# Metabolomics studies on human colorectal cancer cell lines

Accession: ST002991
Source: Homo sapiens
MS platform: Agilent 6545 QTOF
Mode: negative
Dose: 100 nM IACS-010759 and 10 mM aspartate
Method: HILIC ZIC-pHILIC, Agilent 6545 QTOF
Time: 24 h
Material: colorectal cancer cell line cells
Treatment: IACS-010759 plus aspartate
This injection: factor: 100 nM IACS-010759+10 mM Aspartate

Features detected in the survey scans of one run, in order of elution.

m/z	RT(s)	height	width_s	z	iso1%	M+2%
434.121	377	2.5e3	6	-	-	-
714.543	377	2.0e3	21	-	-	-
444.995	378	3.9e3	5	-	-	-
251.031	378	2.0e3	29	-	-	-
255.107	379	3.1e3	72	-	-	-
342.025	380	3.3e3	23	-	-	-
746.549	382	2.2e3	77	-	-	-
112.016	382	2.3e3	20	-	-	-
494.994	383	4.1e3	13	-	-	-
293.196	385	2.8e3	15	-	-	-
435.105	386	9.3e3	7	-	-	-
498.978	386	2.4e3	9	-	-	-
331.001	386	2.6e3	35	-	-	-
132.923	387	3.9e3	67	-	-	-
111.002	390	2.9e3	5	-	-	-
436.109	391	2.2e3	9	-	-	-
149.995	391	2.0e3	12	-	-	-
372.098	392	2.1e3	77	-	-	-
352.098	392	6.8e3	18	-	-	-
816.571	392	2.2e3	79	-	-	-
347.105	392	2.0e3	6	-	-	-
120.053	393	5.4e3	19	-	-	-
764.517	393	2.8e3	5	-	-	-
842.552	393	2.0e3	23	-	-	-
419.081	393	2.0e3	5	-	-	-
250.977	395	3.2e3	24	-	-	-
793.547	395	2.5e3	81	-	-	-
766.533	396	4.8e3	4	-	-	-
766.567	396	3.3e3	4	-	-	-
295.003	396	2.1e3	30	-	-	-
850.609	398	2.3e3	70	-	-	-
115.921	398	3.8e3	52	-	-	-
544.990	398	3.2e3	24	-	-	-
352.097	399	7.3e3	7	-	-	-
325.205	399	6.6e3	53	-	-	-
434.099	399	4.8e3	89	-	-	-
240.161	399	2.0e3	11	-	-	-
444.973	400	8.9e3	813	-	-	-
247.457	400	4.9e3	11	-	-	-
998.015	400	2.5e3	61	-	-	-
